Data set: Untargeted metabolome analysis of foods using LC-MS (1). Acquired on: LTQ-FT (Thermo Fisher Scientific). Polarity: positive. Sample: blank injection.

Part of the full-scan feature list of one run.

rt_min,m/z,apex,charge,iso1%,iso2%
103.10,613.777,1.0e4,-,-,-
103.13,613.785,1.0e4,-,-,-
103.19,690.502,1.1e4,-,-,-
103.19,552.407,6.3e3,-,-,-
103.35,690.525,8.6e3,-,-,-
103.41,267.268,6.6e3,-,-,-
103.44,613.791,9.2e3,-,-,-
103.44,690.512,9.1e3,-,-,-
103.44,552.414,6.5e3,-,-,-
103.63,613.777,8.2e3,-,-,-
103.83,613.755,8.4e3,-,-,-
103.83,789.110,6.6e3,-,-,-
103.83,552.386,6.2e3,-,-,-
103.89,613.767,1.1e4,-,-,-
103.89,690.487,1.0e4,-,-,-
103.92,552.394,7.0e3,-,-,-
104.09,690.521,9.3e3,-,-,-
104.15,613.788,9.2e3,-,-,-
104.15,789.149,6.6e3,-,-,-
104.17,868.228,6.3e3,1,84,54
104.26,690.482,7.4e3,-,-,-
104.26,789.118,6.6e3,-,-,-
104.29,613.777,8.5e3,-,-,-
104.41,613.801,9.4e3,-,-,-
104.43,690.511,8.3e3,-,-,-
104.46,789.153,6.3e3,-,-,-
104.55,584.474,7.2e3,-,-,-
104.60,690.500,9.9e3,-,-,-
104.63,568.549,2.1e4,1,30,-
104.63,256.264,1.7e4,1,19,-
104.63,613.781,9.6e3,-,-,-
104.63,789.137,6.8e3,-,-,-
104.66,613.770,7.6e3,-,-,-
104.66,690.488,7.1e3,-,-,-
104.69,1160.347,6.9e3,-,-,-
104.72,1162.345,7.6e3,-,-,-
104.75,690.522,1.1e4,-,-,-
104.75,613.793,9.9e3,-,-,-
104.75,789.165,7.4e3,-,-,-
104.80,613.780,1.0e4,-,-,-
